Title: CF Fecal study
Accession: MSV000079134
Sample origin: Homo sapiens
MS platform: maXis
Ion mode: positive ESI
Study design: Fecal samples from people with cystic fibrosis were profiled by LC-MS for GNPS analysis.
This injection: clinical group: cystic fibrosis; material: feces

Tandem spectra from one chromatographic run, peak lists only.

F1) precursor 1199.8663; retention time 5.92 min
357.2780 (73), 415.2829 (999), 416.2856 (228), 417.2887 (40), 433.2932 (137), 434.2957 (41), 807.5742 (310), 808.5779 (150), 809.5786 (45)

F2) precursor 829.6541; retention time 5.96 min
127.1116 (104), 161.1323 (78), 175.1474 (100), 181.1188 (59), 201.1633 (83), 215.1784 (118), 229.1933 (62), 243.2114 (106), 357.2782 (999), 358.2814 (243), 365.3184 (199), 369.2771 (130), 375.2887 (143), 376.2920 (62), 383.3302 (867), 384.3346 (297), 387.2874 (57), 401.3414 (429), 402.3456 (98), 419.3477 (79), 440.3369 (89), 829.6541 (54)

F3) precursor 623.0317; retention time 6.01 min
133.0933 (155), 165.0933 (270), 165.1344 (140), 177.1140 (209), 188.1037 (214), 267.9396 (300), 287.9470 (177), 289.1731 (155), 289.9446 (162), 309.1885 (179), 331.9535 (149), 373.9626 (149), 393.9715 (386), 415.9709 (272), 455.9854 (291), 457.9789 (248), 475.9901 (417), 477.9862 (315), 540.0044 (669), 541.0029 (175), 558.0253 (375), 623.0248 (999)

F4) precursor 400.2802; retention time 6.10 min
107.0865 (92), 109.1000 (65), 116.0326 (96), 133.0609 (999), 134.0626 (42), 135.1152 (128), 161.1295 (81), 163.1446 (66), 171.1139 (40), 173.0524 (158), 187.1510 (55), 189.1660 (39), 190.0804 (138), 211.2060 (130), 240.2297 (93), 268.2262 (481), 269.2284 (63), 340.2907 (62), 366.3192 (74), 382.2781 (51), 383.3293 (243), 398.3085 (98)

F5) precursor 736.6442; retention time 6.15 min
107.0824 (39), 121.1036 (43), 211.2052 (49), 252.2677 (116), 264.2720 (55), 282.2783 (999), 283.2824 (205), 300.2891 (746), 301.2927 (225), 306.2755 (31), 413.2629 (35)

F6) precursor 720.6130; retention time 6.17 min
177.1103 (32), 183.2049 (36), 252.2694 (115), 264.2697 (57), 270.8962 (47), 282.2786 (916), 283.2825 (171), 284.2863 (34), 300.2894 (999), 301.2929 (254), 302.2923 (49), 397.3062 (34), 406.1757 (32), 473.3261 (40), 474.3342 (50), 720.6122 (47)

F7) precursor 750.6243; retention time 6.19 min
211.2013 (35), 252.2698 (37), 282.2784 (999), 283.2809 (193), 300.2905 (654), 301.2923 (266), 750.6240 (54)

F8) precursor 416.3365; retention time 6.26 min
109.1034 (48), 133.1003 (54), 143.0851 (62), 145.0522 (78), 147.1169 (145), 159.1156 (59), 175.1396 (57), 201.1659 (79), 213.1664 (103), 239.1782 (47), 249.1868 (89), 255.2154 (48), 259.2100 (72), 339.2476 (69), 397.3072 (158), 398.3126 (112), 399.3245 (147), 413.3029 (48), 414.3582 (81), 416.3369 (999)

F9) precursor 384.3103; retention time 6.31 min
130.0821 (43), 144.1014 (68), 157.0476 (58), 173.1308 (48), 325.2342 (46), 351.2471 (52), 384.3099 (999)

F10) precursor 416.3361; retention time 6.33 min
107.0824 (77), 108.0874 (35), 133.1007 (37), 143.0795 (67), 143.1098 (35), 144.1014 (56), 145.0969 (32), 159.1205 (47), 215.1862 (57), 223.1748 (33), 227.1780 (65), 229.1956 (44), 253.1910 (60), 257.2225 (39), 363.2996 (43), 381.3134 (115), 397.3104 (104), 398.3125 (52), 399.3247 (174), 400.3237 (56), 414.3136 (49), 416.3363 (999)

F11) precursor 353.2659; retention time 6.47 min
213.1597 (35), 263.2408 (37), 335.2822 (53), 351.2533 (102), 353.2659 (999)

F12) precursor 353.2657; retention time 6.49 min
119.0849 (69), 161.1343 (45), 263.2326 (50), 298.2712 (48), 351.2503 (132), 351.3351 (59), 353.2652 (999)

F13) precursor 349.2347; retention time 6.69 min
313.2751 (52), 347.1794 (130), 347.2169 (79), 349.2340 (999)

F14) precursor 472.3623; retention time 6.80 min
76.0268 (77), 177.1606 (81), 179.9720 (55), 190.9622 (82), 191.1817 (55), 308.9354 (50), 313.2687 (53), 360.2506 (66), 433.2308 (82), 470.1645 (82), 472.3638 (999)

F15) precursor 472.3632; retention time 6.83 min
109.1004 (52), 139.1090 (34), 144.1019 (108), 177.1636 (40), 313.2717 (46), 315.2528 (39), 353.2646 (55), 360.2525 (56), 361.2537 (65), 433.2309 (55), 472.3626 (999)

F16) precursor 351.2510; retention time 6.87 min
349.2394 (22), 351.2507 (999)

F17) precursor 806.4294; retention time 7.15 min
122.0587 (246), 140.0723 (113), 152.0699 (94), 188.0926 (132), 206.0996 (57), 220.0414 (136), 294.0715 (80), 341.3045 (999), 342.3067 (158), 368.1967 (47), 370.2047 (61), 482.3217 (81), 542.3248 (110), 543.3264 (55), 560.3315 (197), 590.3470 (53), 591.3419 (63), 608.3467 (54), 770.4081 (92), 788.4202 (101), 789.4218 (64), 806.4303 (516)

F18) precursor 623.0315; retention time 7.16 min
99.9960 (296), 155.1003 (197), 168.0011 (260), 170.9710 (197), 191.1036 (238), 204.9762 (189), 291.9426 (260), 333.9524 (257), 351.9569 (493), 353.9615 (183), 373.9562 (225), 391.9799 (192), 393.9755 (381), 415.9780 (339), 427.3540 (430), 455.9861 (241), 475.9899 (323), 477.9916 (312), 540.0042 (846), 541.0013 (241), 558.0168 (214), 623.0289 (999)

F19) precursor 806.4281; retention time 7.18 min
122.0617 (94), 124.0829 (51), 134.0601 (69), 140.0696 (176), 152.0705 (75), 170.0806 (62), 188.0928 (118), 220.0372 (93), 294.0737 (118), 306.2851 (55), 341.3039 (999), 342.3064 (57), 393.2616 (75), 542.3236 (135), 543.3246 (52), 560.3337 (256), 561.3335 (67), 770.4084 (72), 788.4077 (101), 789.4243 (74), 806.4276 (506)

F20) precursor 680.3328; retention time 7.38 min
135.0549 (194), 136.0567 (31), 156.0732 (30), 167.0318 (33), 204.0632 (34), 205.0690 (38), 236.0340 (167), 279.2342 (33), 336.0925 (63), 337.1033 (124), 349.2285 (32), 351.2510 (999), 352.2541 (278), 370.0838 (395), 370.1576 (40), 371.0865 (79), 445.3065 (79), 680.3329 (528)

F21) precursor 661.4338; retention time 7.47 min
110.9052 (54), 133.0878 (56), 163.1454 (67), 229.1552 (999), 230.1606 (145), 267.0575 (85), 269.0549 (110), 271.0543 (64), 297.1609 (80), 343.1701 (181), 344.1677 (76), 344.2508 (81), 345.1620 (79), 346.1595 (52), 361.1780 (505), 362.1781 (157), 363.1777 (321), 364.1752 (75), 365.1712 (101), 389.1814 (66), 659.4258 (72), 661.4342 (197)

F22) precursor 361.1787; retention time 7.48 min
121.1001 (67), 159.0201 (67), 163.0713 (84), 165.0866 (41), 187.0565 (81), 203.0497 (60), 217.0469 (80), 267.0603 (99), 279.2349 (53), 297.1646 (338), 298.1695 (67), 299.1638 (123), 300.1708 (74), 325.1609 (129), 327.1569 (81), 341.1463 (53), 343.1651 (143), 344.1662 (88), 345.1589 (74), 361.1790 (999)

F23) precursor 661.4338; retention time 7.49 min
155.0118 (40), 169.1325 (39), 229.1555 (999), 230.0991 (33), 230.1559 (154), 267.0566 (44), 271.0529 (39), 297.1647 (41), 343.1652 (100), 344.1645 (43), 344.2617 (42), 345.1667 (87), 351.2481 (69), 361.1778 (332), 362.1776 (49), 363.1746 (137), 364.1733 (49), 367.2775 (56), 389.1853 (78), 390.1787 (35), 530.3342 (35), 661.4359 (85)

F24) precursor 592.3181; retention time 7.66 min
122.0626 (45), 180.1021 (212), 181.1031 (68), 256.1109 (48), 268.0714 (53), 299.1374 (88), 300.1320 (77), 301.1531 (999), 302.1569 (275), 303.1682 (269), 304.1682 (52), 467.2484 (47), 589.3151 (52), 590.2985 (68), 592.3243 (56)

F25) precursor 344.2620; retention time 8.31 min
240.2703 (116), 298.2581 (100), 327.2311 (71), 342.3407 (61), 344.2596 (999)

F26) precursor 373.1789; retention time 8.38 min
158.9942 (54), 165.0162 (82), 167.9842 (75), 173.0318 (62), 175.0181 (96), 176.9960 (79), 177.1249 (77), 178.0049 (120), 191.0139 (90), 205.0548 (55), 215.0663 (91), 227.0823 (64), 231.0408 (52), 245.0558 (75), 263.0695 (65), 293.1331 (51), 293.2378 (51), 295.1481 (70), 355.1714 (185), 355.2524 (60), 357.1696 (62), 373.1793 (999)

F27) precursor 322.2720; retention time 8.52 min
179.1839 (31), 322.2718 (999)

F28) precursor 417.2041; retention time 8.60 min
151.0851 (55), 159.0258 (96), 188.0675 (63), 191.1035 (63), 205.0654 (61), 213.0638 (53), 216.0952 (53), 231.0958 (80), 241.0995 (65), 297.1658 (627), 298.1653 (236), 299.1623 (277), 325.1570 (79), 326.1617 (80), 327.1569 (109), 343.1686 (500), 344.1674 (84), 345.1685 (122), 399.1960 (231), 400.1898 (55), 401.1941 (82), 417.2049 (999)

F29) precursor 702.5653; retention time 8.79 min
184.0724 (250), 229.1508 (85), 298.2702 (61), 326.3064 (71), 348.2877 (999), 349.2901 (375), 375.2499 (509), 376.2508 (204), 377.2653 (453), 378.2404 (74), 378.2722 (213), 378.3271 (49), 418.2261 (58)

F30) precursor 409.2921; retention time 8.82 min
135.1163 (25), 308.2292 (19), 335.2549 (100), 336.2638 (31), 407.2717 (27), 409.2931 (999)

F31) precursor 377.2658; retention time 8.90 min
109.1001 (63), 120.0800 (235), 166.0860 (179), 175.0394 (121), 180.0058 (60), 189.0505 (119), 199.0539 (62), 205.0261 (93), 297.1654 (245), 299.1617 (182), 304.2635 (64), 325.1627 (60), 327.1541 (115), 329.1435 (58), 352.1599 (63), 354.1596 (98), 357.1855 (189), 358.1917 (137), 359.1840 (267), 360.1875 (79), 375.1955 (999), 377.2661 (762)

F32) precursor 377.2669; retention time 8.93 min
120.0805 (810), 121.0836 (71), 131.0494 (80), 166.0861 (999), 167.0905 (85), 187.0324 (61), 187.0568 (72), 205.0322 (78), 211.2025 (59), 293.1255 (81), 297.1638 (227), 298.1656 (60), 299.1601 (149), 325.1544 (80), 329.1510 (89), 352.1602 (167), 357.1817 (291), 358.1887 (101), 359.1844 (156), 375.1946 (737), 375.2481 (183), 377.2663 (565)

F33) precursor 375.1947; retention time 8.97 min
135.1184 (52), 145.0041 (49), 173.0398 (98), 175.0345 (50), 181.9993 (50), 201.0712 (60), 203.0475 (61), 209.0219 (60), 263.0699 (70), 263.2357 (70), 297.1635 (459), 298.1661 (103), 299.1626 (133), 300.1647 (58), 325.1622 (51), 357.1845 (336), 357.2768 (158), 358.1884 (108), 359.1838 (149), 360.1911 (52), 373.2320 (52), 375.1956 (999)

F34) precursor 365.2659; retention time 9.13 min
279.2360 (70), 293.2475 (68), 306.2773 (107), 307.2816 (39), 363.3088 (36), 363.3691 (71), 365.2666 (999)

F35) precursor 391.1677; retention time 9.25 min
105.0720 (66), 133.1040 (56), 142.9922 (60), 143.0851 (51), 149.0023 (99), 166.0861 (80), 171.0222 (106), 171.9897 (63), 173.0068 (53), 175.0161 (99), 176.0118 (52), 183.0253 (84), 185.0451 (53), 187.0179 (50), 189.0328 (53), 195.1204 (50), 216.0200 (51), 237.0402 (65), 279.1173 (54), 373.1538 (52), 389.2663 (56), 391.1679 (999)

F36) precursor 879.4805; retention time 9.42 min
126.0549 (61), 138.0554 (111), 144.0655 (47), 168.0654 (137), 186.0758 (235), 204.0870 (999), 205.0903 (125), 282.2792 (90), 300.2909 (38), 350.1451 (173), 366.1392 (208), 367.1488 (69), 512.1946 (140), 554.5123 (205), 555.5192 (74), 572.5233 (540), 572.6030 (48), 573.5262 (130), 715.2785 (59), 734.5789 (47), 861.3299 (101), 862.3381 (44)

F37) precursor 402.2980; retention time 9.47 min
331.2230 (55), 345.1573 (12), 367.1995 (40), 400.3711 (19), 402.2981 (999)

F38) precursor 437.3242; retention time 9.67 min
155.0054 (43), 205.1929 (47), 335.2542 (155), 337.2708 (32), 349.2600 (37), 437.3227 (999)

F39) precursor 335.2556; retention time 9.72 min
149.0266 (18), 178.1689 (26), 266.2532 (28), 333.2405 (54), 335.2551 (999)

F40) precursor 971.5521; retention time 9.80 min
335.2560 (999), 336.2593 (201), 337.2626 (55), 637.3063 (40), 659.2840 (138), 660.2929 (55)

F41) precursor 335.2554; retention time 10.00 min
147.1151 (25), 292.2607 (33), 298.2818 (31), 333.3017 (49), 335.2547 (999)

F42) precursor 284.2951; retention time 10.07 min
153.1261 (16), 284.2946 (999)

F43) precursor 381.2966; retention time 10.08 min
308.3026 (84), 381.2986 (999)

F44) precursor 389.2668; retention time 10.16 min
109.1017 (63), 141.1662 (76), 253.2989 (61), 263.2722 (48), 313.2762 (83), 315.2388 (79), 349.1705 (84), 355.2861 (151), 356.2788 (71), 365.1826 (60), 367.1819 (47), 389.2668 (999)

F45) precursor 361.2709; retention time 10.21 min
97.1079 (53), 267.2664 (233), 268.2760 (85), 285.2806 (64), 341.3051 (318), 342.3031 (82), 361.2713 (999)

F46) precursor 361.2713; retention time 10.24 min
95.0840 (51), 109.1019 (42), 111.1155 (33), 123.1162 (56), 137.1330 (49), 151.1460 (35), 165.1630 (35), 249.2569 (78), 267.2684 (524), 268.2715 (114), 285.2780 (110), 341.3052 (999), 342.3077 (273), 361.2706 (134)

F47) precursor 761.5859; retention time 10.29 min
184.0736 (352), 185.0778 (41), 393.2975 (999), 394.2998 (196), 761.5847 (70)

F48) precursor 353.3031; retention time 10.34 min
148.9997 (279), 154.9750 (446), 157.0059 (276), 159.0223 (268), 167.9840 (446), 171.0003 (227), 176.9953 (369), 178.0038 (452), 191.0119 (976), 205.0315 (250), 213.0688 (455), 227.0858 (452), 231.0437 (297), 241.1041 (302), 245.0570 (262), 266.2798 (311), 287.1044 (271), 295.1498 (360), 295.2841 (265), 331.3017 (524), 351.2859 (371), 353.3000 (999)

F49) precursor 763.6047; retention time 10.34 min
104.1054 (83), 144.0662 (46), 169.1090 (88), 184.0728 (999), 185.0744 (212), 186.0769 (83), 204.0864 (61), 215.1391 (45), 264.2650 (58), 305.2497 (48), 322.2782 (102), 338.2701 (83), 365.2668 (151), 366.2763 (52), 383.3214 (79), 393.2970 (999), 394.2992 (374), 395.3056 (51), 457.2276 (76), 683.3951 (54), 760.5822 (252), 761.5856 (211)

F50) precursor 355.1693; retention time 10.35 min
133.0997 (47), 135.1176 (64), 135.9610 (49), 159.0224 (50), 167.9840 (55), 176.9987 (80), 178.0056 (57), 181.9993 (61), 191.0120 (116), 193.0088 (72), 205.0238 (49), 213.0706 (146), 215.0680 (101), 227.0867 (96), 229.0270 (47), 229.0789 (51), 263.2364 (48), 285.0885 (87), 287.1106 (74), 331.3008 (56), 353.3062 (47), 355.1692 (999)

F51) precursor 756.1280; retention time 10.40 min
124.9984 (58), 163.0729 (87), 184.0732 (999), 185.0799 (112), 186.0770 (48), 197.1275 (41), 204.0840 (39), 213.1594 (38), 215.1356 (68), 227.1750 (41), 270.1851 (37), 327.2095 (44), 367.2338 (37), 397.2808 (38), 415.1824 (48), 490.2885 (48), 514.2506 (38), 520.5022 (59), 541.3144 (40), 585.2834 (46), 660.3934 (76), 661.4109 (51)

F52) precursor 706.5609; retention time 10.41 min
184.0743 (433), 337.2518 (60), 355.2590 (135), 356.2666 (61), 365.2632 (59), 365.3018 (999), 366.3055 (169), 373.2740 (94), 523.4755 (32), 563.5200 (32), 568.5309 (56), 635.5131 (39), 689.5265 (42), 703.0203 (48), 703.4221 (45), 703.5834 (49)

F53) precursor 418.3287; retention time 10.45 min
123.0862 (47), 151.0752 (118), 418.3278 (999)

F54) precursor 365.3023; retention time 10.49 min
149.0256 (54), 365.3023 (999)

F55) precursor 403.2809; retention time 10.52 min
137.0576 (53), 191.0078 (52), 207.1136 (99), 208.1186 (32), 315.2258 (121), 316.2349 (38), 357.3256 (85), 358.3263 (35), 401.2680 (59), 401.3369 (35), 403.2816 (999)

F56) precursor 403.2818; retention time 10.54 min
123.1154 (33), 137.0560 (31), 207.1138 (71), 277.2835 (30), 315.2274 (68), 369.3293 (170), 370.3357 (38), 387.3394 (50), 403.2808 (999)

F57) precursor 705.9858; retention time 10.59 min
133.0849 (94), 144.0751 (66), 166.0919 (34), 177.1122 (68), 184.0738 (999), 185.0752 (69), 221.1405 (41), 222.1397 (30), 363.2919 (74), 561.4816 (33), 563.5007 (44), 703.5095 (88), 703.5732 (30), 704.0129 (48), 705.9885 (147)

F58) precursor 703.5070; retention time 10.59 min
97.1011 (41), 102.0719 (49), 117.0907 (50), 124.9984 (42), 133.0853 (119), 144.0741 (39), 177.1141 (99), 179.1785 (45), 184.0736 (999), 185.0767 (86), 306.2753 (34), 325.2790 (42), 333.2410 (41), 355.2607 (43), 363.2849 (143), 364.2891 (62), 391.2834 (63), 409.3284 (38), 457.3153 (40), 563.5111 (50), 564.5120 (35), 703.5043 (121)

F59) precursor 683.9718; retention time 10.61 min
124.0852 (78), 133.0868 (384), 134.0888 (66), 144.0755 (188), 166.0903 (147), 177.1134 (241), 178.1172 (82), 188.1076 (139), 221.1406 (96), 264.2679 (68), 331.1659 (66), 377.2175 (81), 546.8336 (62), 627.4858 (61), 672.9802 (130), 673.4872 (135), 675.4628 (69), 675.9608 (99), 681.4973 (308), 681.6096 (68), 681.9958 (199), 683.9694 (999)

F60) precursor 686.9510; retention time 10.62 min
133.0869 (180), 144.0767 (84), 166.0894 (137), 177.1130 (167), 204.0879 (176), 210.1154 (182), 221.1357 (126), 232.1252 (107), 254.1427 (87), 264.2670 (130), 355.2602 (171), 377.2106 (138), 520.5093 (100), 549.8240 (88), 675.4622 (117), 675.9643 (133), 676.4792 (85), 683.9693 (582), 684.0526 (112), 684.4698 (636), 684.9727 (189), 686.9507 (999)

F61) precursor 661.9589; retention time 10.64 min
117.0892 (92), 133.0848 (403), 134.0887 (92), 144.0774 (140), 146.0959 (121), 166.0883 (93), 177.1128 (233), 221.1365 (97), 225.2191 (92), 312.2903 (194), 314.2800 (98), 341.3425 (111), 377.2059 (83), 523.4666 (209), 524.5043 (999), 525.5067 (146), 650.9600 (113), 653.4502 (231), 653.9421 (81), 659.4814 (296), 659.9796 (312), 661.9585 (913)

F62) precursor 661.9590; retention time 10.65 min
124.0810 (75), 133.0860 (263), 144.0774 (144), 166.0881 (73), 177.1146 (140), 221.1405 (128), 333.1895 (68), 352.0725 (66), 421.2438 (62), 523.4700 (150), 524.5040 (322), 525.5094 (80), 650.9616 (128), 651.4677 (93), 651.9695 (73), 653.4350 (188), 653.9438 (123), 654.4417 (75), 657.3762 (89), 659.4797 (177), 659.9825 (324), 661.9574 (999)

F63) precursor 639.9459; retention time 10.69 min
133.0858 (325), 144.0754 (50), 177.1119 (150), 210.1250 (91), 276.1621 (54), 309.1887 (63), 333.1891 (76), 377.2141 (117), 380.2755 (60), 385.3727 (65), 455.3330 (49), 506.2817 (50), 597.4080 (73), 598.4077 (56), 628.9559 (100), 629.4623 (96), 629.9621 (82), 631.4344 (183), 631.9316 (110), 637.4687 (299), 637.9716 (310), 639.9454 (999)
